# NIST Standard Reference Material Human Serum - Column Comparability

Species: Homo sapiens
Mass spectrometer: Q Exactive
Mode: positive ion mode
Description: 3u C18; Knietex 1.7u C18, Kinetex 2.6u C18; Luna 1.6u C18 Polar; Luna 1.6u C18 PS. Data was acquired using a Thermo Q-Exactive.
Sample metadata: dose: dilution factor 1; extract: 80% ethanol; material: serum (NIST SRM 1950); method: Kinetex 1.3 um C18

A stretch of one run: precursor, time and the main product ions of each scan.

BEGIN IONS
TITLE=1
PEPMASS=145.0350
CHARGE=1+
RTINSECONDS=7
84.960 999
122.019 874
102.970 314
120.981 204
121.966 114
97.008 80
56.965 44
END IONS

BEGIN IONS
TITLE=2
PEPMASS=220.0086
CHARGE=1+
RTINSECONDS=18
162.050 999
144.102 221
177.061 125
82.945 94
159.050 65
80.948 46
162.014 46
END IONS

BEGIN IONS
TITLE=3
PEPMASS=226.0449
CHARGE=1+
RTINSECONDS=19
226.045 999
104.992 111
114.066 102
116.992 20
98.919 19
117.987 11
62.982 10
END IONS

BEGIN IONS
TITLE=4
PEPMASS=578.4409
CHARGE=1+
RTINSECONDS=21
226.045 999
176.066 561
80.948 257
191.040 240
234.981 232
96.922 188
227.048 153
164.921 148
82.945 90
164.030 87
135.003 72
268.055 62
192.041 55
112.895 55
149.018 53
222.879 52
98.919 50
282.833 49
END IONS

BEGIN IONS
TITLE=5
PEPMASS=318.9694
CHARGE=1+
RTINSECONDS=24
80.948 999
203.052 843
138.906 197
82.945 173
END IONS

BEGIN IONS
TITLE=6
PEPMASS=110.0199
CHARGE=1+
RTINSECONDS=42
87.004 999
96.009 163
79.018 140
88.023 125
56.965 95
88.004 79
97.009 78
END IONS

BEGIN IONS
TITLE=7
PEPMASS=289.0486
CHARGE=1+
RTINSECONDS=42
261.054 999
279.065 419
217.065 177
192.033 128
235.075 120
215.049 75
262.058 64
243.043 64
56.965 58
84.960 51
174.023 46
206.049 40
END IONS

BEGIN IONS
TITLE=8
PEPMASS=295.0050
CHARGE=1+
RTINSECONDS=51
185.012 999
266.984 977
248.973 927
167.001 312
187.028 150
203.023 138
230.963 76
271.991 73
290.000 55
284.995 53
160.060 47
END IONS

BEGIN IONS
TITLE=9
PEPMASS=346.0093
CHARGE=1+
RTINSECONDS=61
112.099 999
302.019 410
217.027 130
172.030 96
252.853 94
144.181 65
132.167 65
53.083 50
END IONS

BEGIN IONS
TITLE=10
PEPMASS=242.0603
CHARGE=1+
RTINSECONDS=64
191.049 999
173.039 512
128.951 259
97.007 226
146.962 207
176.997 203
113.964 180
131.973 141
219.044 76
159.024 75
67.055 67
177.033 60
90.948 59
111.969 51
157.045 51
55.935 50
175.034 50
END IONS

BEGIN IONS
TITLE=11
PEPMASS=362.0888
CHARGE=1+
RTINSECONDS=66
269.103 999
251.092 761
339.072 733
239.094 88
357.083 79
138.926 67
235.102 66
170.847 63
50.014 48
END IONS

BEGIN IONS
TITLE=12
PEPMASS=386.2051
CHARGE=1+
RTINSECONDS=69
140.068 999
269.126 560
210.053 405
182.057 181
END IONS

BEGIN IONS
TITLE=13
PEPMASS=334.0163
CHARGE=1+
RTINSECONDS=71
224.023 999
287.984 898
305.994 404
242.033 291
178.017 226
196.028 220
198.044 172
180.033 162
206.013 94
232.009 62
255.019 42
148.149 42
76.094 42
115.083 41
END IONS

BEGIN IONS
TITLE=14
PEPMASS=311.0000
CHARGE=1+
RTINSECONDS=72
224.023 999
287.985 861
305.995 483
196.027 295
242.033 262
180.033 208
206.013 175
178.018 162
198.043 142
288.927 65
END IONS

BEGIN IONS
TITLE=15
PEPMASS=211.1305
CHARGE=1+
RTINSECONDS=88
211.130 999
84.960 114
123.070 82
80.948 75
143.109 71
170.150 67
65.901 53
58.928 51
END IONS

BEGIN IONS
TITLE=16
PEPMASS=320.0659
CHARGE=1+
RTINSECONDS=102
84.960 999
297.050 483
102.970 291
315.060 174
120.981 125
END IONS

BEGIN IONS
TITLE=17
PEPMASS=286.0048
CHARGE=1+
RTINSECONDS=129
199.028 999
280.999 594
262.989 548
181.017 289
217.038 191
184.004 79
183.033 47
244.978 46
201.043 41
END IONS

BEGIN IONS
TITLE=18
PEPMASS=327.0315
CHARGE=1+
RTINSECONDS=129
281.000 999
199.028 975
262.989 894
181.017 320
286.005 188
217.038 187
304.016 130
244.980 57
END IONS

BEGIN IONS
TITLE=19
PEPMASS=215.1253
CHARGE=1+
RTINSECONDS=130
215.125 999
157.026 470
84.960 370
102.970 190
176.938 183
199.028 83
194.948 78
204.933 61
120.981 45
50.954 33
END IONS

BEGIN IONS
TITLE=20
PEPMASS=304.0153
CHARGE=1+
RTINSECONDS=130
199.028 999
281.000 936
262.989 712
181.017 214
217.039 163
286.005 154
226.893 134
299.012 127
253.880 53
163.006 48
244.980 44
208.882 40
END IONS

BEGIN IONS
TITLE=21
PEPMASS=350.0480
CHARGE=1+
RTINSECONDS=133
262.989 999
199.027 966
281.000 938
181.016 332
304.015 221
286.005 182
217.038 164
299.011 72
111.857 43
END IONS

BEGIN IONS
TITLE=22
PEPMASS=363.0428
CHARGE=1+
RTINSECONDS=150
353.059 999
363.044 519
208.039 227
335.048 212
132.154 112
139.965 112
315.667 108
323.128 107
323.090 103
73.897 101
112.071 91
END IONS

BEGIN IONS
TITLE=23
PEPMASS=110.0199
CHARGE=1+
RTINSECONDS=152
87.004 999
88.023 166
79.018 160
96.009 145
56.965 102
88.004 76
97.010 54
77.999 42
END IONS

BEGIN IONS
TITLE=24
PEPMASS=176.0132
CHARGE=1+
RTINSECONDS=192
146.961 999
128.951 853
125.002 711
153.956 409
135.945 353
55.935 321
106.992 215
97.008 195
88.969 188
125.961 163
158.003 121
176.013 109
158.961 99
107.950 89
114.971 71
90.948 68
END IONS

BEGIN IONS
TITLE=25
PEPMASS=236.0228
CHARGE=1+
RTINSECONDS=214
213.007 999
213.922 473
194.997 324
231.018 212
55.935 155
201.923 93
169.018 87
187.028 87
203.938 65
84.960 47
56.965 45
219.934 43
END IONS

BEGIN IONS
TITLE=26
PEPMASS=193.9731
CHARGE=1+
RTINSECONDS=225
135.044 999
58.066 305
148.076 101
107.049 44
94.065 40
END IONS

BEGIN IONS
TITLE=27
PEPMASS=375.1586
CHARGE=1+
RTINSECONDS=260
176.082 999
375.159 312
148.050 290
177.085 193
148.087 65
END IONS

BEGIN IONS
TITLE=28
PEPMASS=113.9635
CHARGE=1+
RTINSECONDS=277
71.029 999
80.034 357
72.937 225
90.948 129
96.081 106
91.001 97
99.006 47
100.024 43
90.001 41
108.958 41
END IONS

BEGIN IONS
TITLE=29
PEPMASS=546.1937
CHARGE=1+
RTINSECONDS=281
441.125 999
459.136 904
190.954 322
172.943 257
477.144 215
213.969 214
423.117 113
361.169 110
379.181 88
195.959 86
369.104 60
500.163 59
223.232 52
END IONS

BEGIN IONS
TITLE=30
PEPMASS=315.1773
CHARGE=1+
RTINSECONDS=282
315.177 999
149.060 116
232.928 93
268.912 34
250.940 31
84.960 21
50.059 20
78.920 19
END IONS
